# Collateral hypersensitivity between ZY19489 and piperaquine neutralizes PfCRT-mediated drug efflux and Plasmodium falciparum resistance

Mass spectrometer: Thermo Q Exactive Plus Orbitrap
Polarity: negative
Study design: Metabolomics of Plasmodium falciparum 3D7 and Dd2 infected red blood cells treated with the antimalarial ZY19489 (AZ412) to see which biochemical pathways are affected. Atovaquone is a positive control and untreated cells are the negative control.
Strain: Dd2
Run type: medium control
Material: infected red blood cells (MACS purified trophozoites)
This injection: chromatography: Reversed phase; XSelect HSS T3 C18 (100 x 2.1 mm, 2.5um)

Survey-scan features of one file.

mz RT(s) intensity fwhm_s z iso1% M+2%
233.800 451 8.9e4 5 - - -
230.801 451 8.0e4 6 - - -
174.957 451 7.6e4 27 - - -
149.045 451 6.9e4 7 - - -
105.019 452 3.1e5 34 - - -
234.802 452 1.4e5 6 - - -
236.799 452 1.3e5 6 - - -
223.082 452 1.2e5 88 - - -
231.803 452 1.1e5 4 - - -
232.802 452 8.7e4 6 - - -
228.804 452 8.2e4 5 - - -
310.216 452 7.4e4 29 - - -
204.092 452 3.3e5 32 - - -
296.200 453 9.1e4 28 - - -
420.227 454 1.4e5 34 - - -
418.230 454 1.1e5 35 - - -
173.057 460 2.2e5 8 - - -
89.024 467 5.8e5 20 - - -
267.012 470 3.8e5 6 1 9 8
257.095 470 8.9e4 30 - - -
282.148 470 7.1e4 29 - - -
195.811 471 4.8e5 9 - - -
362.167 471 1.6e5 28 - - -
318.184 471 6.7e4 24 - - -
272.155 475 4.0e5 26 - - -
260.154 475 3.9e5 20 1 13 -
253.101 475 2.8e5 31 - - -
264.137 475 2.8e5 23 1 14 33
92.928 475 2.7e5 30 - - -
274.153 475 2.7e5 22 - - -
129.056 475 2.5e5 13 - - -
262.122 475 1.6e5 18 - - -
248.142 475 9.0e4 26 1 15 35
157.025 475 7.2e4 4 - - -
144.035 475 5.0e5 33 - - -
146.032 475 3.5e5 32 - - -
255.098 475 2.7e5 31 - - -
364.164 475 2.0e5 29 1 14 52
209.059 475 1.5e5 25 1 12 33
131.035 476 2.2e5 14 - - -
94.925 476 2.1e5 30 - - -
146.867 476 1.3e5 13 - - -
194.095 476 1.3e5 23 - - -
201.035 476 8.1e4 17 - - -
199.038 477 2.6e5 18 - - -
144.870 477 1.4e5 14 - - -
197.022 477 1.1e5 15 - - -
217.048 478 1.5e5 16 - - -
187.098 478 7.5e4 16 - - -
158.082 478 1.8e5 18 - - -
118.051 478 1.7e5 29 - - -
145.051 479 2.1e5 12 - - -
422.928 479 9.7e4 4 - - -
189.058 479 8.6e4 8 - - -
102.020 479 7.1e4 33 - - -
400.946 480 4.3e5 3 - - -
144.067 480 4.1e5 29 - - -
116.035 480 4.0e5 9 - - -
200.969 480 2.7e5 3 - - -
98.025 480 2.0e5 6 - - -
165.009 480 1.3e5 3 - - -
112.937 480 1.3e5 5 - - -
136.007 480 8.8e4 5 - - -
219.045 480 8.3e4 2 - - -
180.007 480 7.7e4 7 - - -
158.046 480 6.3e5 6 - - -
119.035 480 4.5e5 27 - - -
114.056 480 4.1e5 15 - - -
94.981 480 4.1e5 5 - - -
133.051 480 1.9e5 13 - - -
142.051 480 1.2e5 30 - - -
221.951 480 1.1e5 5 - - -
187.991 480 1.0e5 7 - - -
257.928 480 1.0e5 6 - - -
104.035 480 9.2e4 3 - - -
143.035 480 7.8e4 13 - - -
156.067 480 7.4e4 80 - - -
116.072 481 6.3e5 4 - - -
128.039 482 4.2e5 6 - - -
126.020 482 6.1e5 6 - - -
185.994 482 2.6e5 8 - - -
128.048 482 2.3e5 2 - - -
181.072 482 2.1e5 5 - - -
88.040 482 1.1e5 34 - - -
87.009 482 1.1e5 73 - - -
200.098 483 5.8e5 2 - - -
279.060 483 7.0e4 6 - - -
146.046 484 1.7e5 6 - - -
136.892 485 2.7e5 15 - - -
165.075 485 8.7e4 23 - - -
176.936 485 1.2e5 22 - - -
314.906 485 6.8e4 19 - - -
194.947 486 3.4e5 25 - - -
134.943 486 2.7e5 15 - - -
202.095 488 5.3e5 14 - - -
128.046 488 1.9e5 2 - - -
135.895 488 8.8e4 14 - - -
137.969 488 5.2e5 9 - - -
235.046 488 7.4e4 9 - - -
181.959 489 1.4e5 9 - - -
148.044 489 9.2e4 25 - - -
163.061 491 5.3e5 93 - - -
154.928 491 3.9e5 30 - - -
92.928 491 2.7e5 28 - - -
94.925 491 2.0e5 26 - - -
223.082 491 1.9e5 90 - - -
128.046 491 1.3e5 6 - - -
128.025 491 1.2e5 4 - - -
137.023 491 9.7e4 28 - - -
134.047 491 9.1e4 90 - - -
221.067 491 8.9e4 90 - - -
216.093 491 7.9e4 27 - - -
212.887 491 6.9e4 26 - - -
115.040 492 2.5e5 90 1 7 -
131.091 492 2.2e5 36 - - -
161.046 492 1.8e5 104 - - -
128.046 492 1.5e5 3 - - -
123.007 492 9.3e4 31 - - -
216.928 493 1.5e5 25 - - -
156.925 493 1.4e5 28 - - -
101.024 493 1.3e5 93 - - -
210.038 493 7.6e4 31 - - -
181.072 494 2.3e5 71 - - -
111.004 496 1.1e5 43 - - -
129.056 497 1.9e5 78 - - -
274.153 501 1.2e5 28 - - -
272.156 502 1.6e5 30 - - -
165.018 502 7.3e4 60 - - -
101.005 504 1.3e5 62 - - -
185.118 504 8.5e4 447 - - -
116.973 505 1.6e5 65 - - -
154.015 505 2.5e5 58 - - -
121.011 505 1.3e5 61 - - -
109.009 505 1.1e5 57 - - -
211.074 505 9.9e4 49 - - -
208.075 505 8.2e4 65 - - -
102.056 505 7.4e4 93 - - -
195.043 506 8.8e4 58 - - -
209.059 506 8.1e4 64 - - -
264.137 507 1.1e5 64 - - -
289.995 514 7.9e4 6 - - -
114.896 515 1.7e5 8 - - -
116.894 515 1.7e5 8 - - -
135.027 518 8.3e4 58 - - -
155.011 518 3.1e5 61 - - -
151.023 518 1.7e5 57 - - -
159.011 518 1.5e5 60 - - -
203.083 519 6.5e5 6 1 12 -
152.019 521 5.9e5 57 - - -
173.026 521 1.6e5 63 - - -
146.027 521 8.2e4 66 - - -
205.053 521 6.9e4 60 - - -
175.042 522 4.1e5 54 - - -
176.037 522 3.8e5 65 - - -
175.098 522 1.0e5 71 - - -
159.030 523 1.4e5 8 - - -
198.022 523 7.0e4 52 - - -
133.009 524 7.7e4 56 - - -
174.046 525 9.9e4 55 - - -
116.929 526 9.7e4 71 - - -
117.056 527 9.9e4 91 - - -
190.053 527 8.6e4 59 - - -
194.095 527 9.1e4 59 - - -
178.973 527 8.2e4 50 - - -
138.020 529 2.1e5 9 - - -
135.045 533 3.9e5 89 - - -
274.203 534 1.9e5 370 - - -
169.087 534 1.0e5 89 - - -
199.134 534 9.6e4 361 - - -
141.092 534 3.7e5 350 - - -
127.001 534 2.3e5 49 - - -
100.040 534 2.2e5 72 - - -
212.166 534 1.8e5 418 - - -
196.026 534 1.0e5 48 - - -
151.020 535 9.6e4 49 - - -
143.108 538 7.0e4 249 - - -
199.171 539 9.8e4 417 - - -
159.030 540 7.4e4 8 - - -
223.020 543 1.1e5 50 - - -
227.202 543 9.0e4 446 - - -
140.994 543 7.9e4 52 - - -
272.187 544 1.4e5 446 - - -
155.002 544 8.7e4 58 - - -
171.139 544 7.0e4 355 - - -
213.186 544 6.8e4 418 - - -
157.123 544 1.0e5 359 - - -
149.061 545 8.9e4 90 - - -
218.140 545 6.6e5 87 - - -
197.023 545 1.1e5 52 - - -
177.021 545 9.9e4 55 - - -
213.150 545 9.8e4 363 - - -
161.026 545 6.9e4 57 - - -
219.087 546 2.1e5 60 - - -
225.114 546 7.2e4 361 - - -
85.029 547 1.8e5 21 - - -
105.017 547 1.0e5 34 - - -
103.040 547 5.9e5 79 - - -
99.045 547 1.0e5 65 - - -
160.935 547 8.2e4 54 - - -
185.155 547 6.8e4 357 - - -
171.103 548 3.4e5 446 - - -
159.066 548 1.1e5 70 - - -
119.947 553 1.1e5 5 - - -
181.947 553 1.0e5 7 - - -
231.944 556 1.2e5 15 - - -
225.927 559 2.2e5 13 - - -
243.899 559 1.3e5 12 - - -
159.965 561 3.2e5 13 - - -
254.136 561 2.0e5 10 1 8 -
161.914 561 1.4e5 12 - - -
89.024 565 5.5e5 3 - - -
103.040 565 3.9e5 3 - - -
143.991 566 3.0e5 19 - - -
322.188 569 6.9e4 208 1 13 -
119.947 569 1.0e5 6 - - -
280.177 570 9.0e4 169 1 13 -
127.001 571 1.9e5 6 - - -
159.011 571 9.2e4 114 - - -
140.108 571 9.1e4 192 - - -
173.026 571 8.4e4 144 - - -
155.011 571 7.5e4 27 - - -
116.973 571 7.1e4 5 - - -
159.103 579 6.5e5 11 - - -
175.042 591 2.4e5 25 - - -
218.140 592 4.9e5 18 - - -
157.087 592 4.5e5 25 - - -
197.808 592 7.2e4 132 - - -
214.182 602 4.4e5 25 - - -
136.041 603 1.6e5 10 1 8 -
218.140 603 4.9e5 11 - - -
175.042 603 2.5e5 6 - - -
326.234 603 1.1e5 361 - - -
342.229 603 9.1e4 377 - - -
306.193 608 7.3e4 305 - - -
157.087 609 4.5e5 11 - - -
214.182 613 5.0e5 14 - - -
144.046 619 4.3e5 8 - - -
226.145 620 5.0e5 55 - - -
175.042 620 2.5e5 93 - - -
308.208 620 1.1e5 148 - - -
177.021 620 6.8e4 136 - - -
214.182 623 6.1e5 7 - - -
157.087 623 5.0e5 7 - - -
218.140 626 5.1e5 27 - - -
157.087 627 4.9e5 9 - - -
214.182 632 6.5e5 9 - - -
217.003 632 4.1e5 67 - - -
217.003 640 4.4e5 12 - - -
160.936 649 8.7e4 152 - - -
245.115 652 6.8e4 7 - - -
260.024 658 8.4e4 7 - - -
157.087 659 5.6e5 27 - - -
218.140 659 5.4e5 27 - - -
153.031 664 1.3e5 6 - - -
110.958 667 3.2e5 6 - - -
145.992 668 7.2e4 6 - - -
219.088 675 1.5e5 3 - - -
218.104 678 7.2e4 58 - - -
116.036 684 1.8e5 27 - - -
208.075 684 9.6e4 131 - - -
206.032 686 1.3e5 6 - - -
126.905 686 1.1e5 6 - - -
196.843 686 1.3e5 7 - - -
198.840 686 9.0e4 6 - - -
218.104 687 8.3e4 9 - - -
153.031 691 1.1e5 6 - - -
218.104 694 8.5e4 3 - - -
218.104 698 1.1e5 6 - - -
218.104 704 9.8e4 14 1 12 -
171.067 705 3.3e5 12 1 9 -
174.899 711 1.1e5 5 - - -
172.901 711 1.0e5 5 - - -
172.098 712 5.9e5 33 - - -
177.041 716 5.6e5 3 1 7 -
177.077 716 2.6e5 65 - - -
205.072 718 9.0e4 7 - - -
153.016 720 4.2e5 173 - - -
152.019 720 3.1e5 173 - - -
155.011 720 1.2e5 126 - - -
173.082 721 5.3e5 34 - - -
133.009 721 7.4e4 172 - - -
172.992 724 7.7e4 5 - - -
172.098 727 6.4e5 16 - - -
219.088 727 4.1e5 131 - - -
116.036 727 2.9e5 33 1 4 -
234.107 727 2.1e5 43 - - -
173.082 730 6.6e5 8 - - -
254.080 730 2.8e5 6 1 11 33
126.953 732 4.8e5 6 - - -
210.150 736 2.7e5 11 1 15 -
214.182 736 6.4e5 17 - - -
209.059 736 3.6e5 38 1 9 32
344.245 736 1.0e5 367 1 19 -
205.072 736 9.9e4 57 - - -
117.020 737 3.6e5 8 1 4 -
344.281 738 9.1e4 8 1 21 -
224.057 738 7.2e4 6 - - -
223.020 740 1.4e5 230 - - -
299.007 741 1.3e5 23 - - -
277.077 744 7.9e4 7 - - -
202.988 744 2.1e5 30 - - -
232.119 746 5.1e5 172 1 11 -
147.066 746 5.5e5 6 1 6 -
214.182 749 6.2e5 13 - - -
245.035 751 1.4e5 47 1 11 -
172.041 754 3.2e5 7 1 12 -
110.025 758 1.1e5 6 - - -
183.028 759 9.8e4 27 - - -
179.015 760 6.8e4 26 - - -
214.182 762 6.2e5 3 - - -
207.049 764 8.2e4 28 - - -
235.073 764 1.3e5 7 1 11 -
142.051 764 1.0e5 21 - - -
214.182 765 6.5e5 3 - - -
112.004 768 9.3e4 5 - - -
214.182 772 6.3e5 8 - - -
200.166 772 1.4e5 50 - - -
246.171 772 2.1e5 232 1 15 -
115.004 772 1.4e5 13 - - -
218.104 772 8.9e4 11 - - -
169.049 774 5.0e5 3 1 6 -
191.093 775 5.0e5 5 - - -
169.049 776 4.4e5 62 1 7 -
218.104 778 7.9e4 3 - - -
214.182 780 6.3e5 7 - - -
144.067 780 1.3e5 11 - - -
168.067 782 3.8e5 77 1 9 -
196.026 782 1.8e5 158 - - -
197.023 782 1.8e5 159 - - -
151.020 782 1.6e5 153 - - -
194.031 782 1.4e5 108 - - -
150.024 782 1.3e5 110 - - -
247.073 782 1.0e5 11 1 14 -
238.038 782 9.7e4 103 - - -
205.072 782 7.7e4 36 - - -
131.014 782 7.3e4 111 - - -
161.082 782 7.2e4 23 - - -
240.033 782 6.9e4 109 - - -
159.030 783 2.4e5 12 - - -
151.023 783 1.0e5 179 - - -
345.121 787 7.0e4 7 - - -
131.035 788 1.5e5 14 - - -
218.104 788 8.3e4 20 - - -
192.096 789 2.2e5 17 - - -
234.135 793 9.4e4 94 - - -
189.077 796 1.1e5 18 - - -
292.096 796 7.5e4 11 - - -
147.030 799 1.9e5 15 - - -
345.121 799 7.8e4 6 1 19 -
191.093 801 6.5e5 7 - - -
199.109 801 1.9e5 7 1 10 -
218.104 801 9.0e4 6 - - -
174.114 801 7.9e4 196 - - -
179.015 801 6.8e4 41 - - -
147.066 802 1.2e5 14 - - -
258.208 802 1.1e5 24 1 15 -
303.229 802 7.1e4 18 - - -
133.014 803 6.8e5 7 1 4 -
235.073 803 6.3e5 6 1 12 -
154.015 803 5.0e5 5 1 6 -
246.028 803 1.2e5 7 - - -
247.025 804 1.5e5 7 - - -
202.109 805 1.2e5 22 - - -
206.046 805 7.6e4 6 - - -
238.085 805 6.8e4 22 - - -
218.104 807 8.9e4 9 - - -
218.065 808 1.9e5 12 - - -
217.069 808 9.1e4 12 - - -
112.041 809 2.5e5 13 1 6 -
300.099 809 1.7e5 6 1 16 -
243.081 810 6.7e5 5 1 10 4
145.051 810 5.3e5 7 1 6 -
145.087 812 5.6e5 13 - - -
174.957 812 5.5e5 18 - - -
228.197 812 3.3e5 28 1 14 -
117.056 812 3.1e5 22 1 6 -
160.025 812 2.3e5 7 1 5 -
131.035 814 2.8e5 9 1 6 -
171.067 816 2.6e5 12 1 10 -
145.087 816 5.6e5 29 1 8 -
218.104 816 9.3e4 5 - - -
154.088 817 3.0e5 29 1 9 -
226.099 817 9.6e4 7 - - -
270.089 818 9.1e4 6 - - -
220.027 819 1.7e5 101 - - -
239.034 819 8.0e4 94 - - -
172.098 820 5.7e5 32 - - -
195.027 820 1.5e5 110 - - -
221.023 820 1.3e5 103 - - -
219.031 820 8.3e4 105 - - -
218.104 821 8.7e4 25 - - -
112.986 822 2.6e5 12 - - -
188.093 822 1.2e5 11 - - -
242.213 822 8.7e4 20 - - -
163.061 826 2.3e5 57 - - -
161.046 827 4.1e5 9 1 8 -
153.056 827 7.5e4 25 - - -
197.082 828 7.7e4 10 - - -
305.103 829 9.4e4 10 - - -
217.089 829 8.0e4 13 - - -
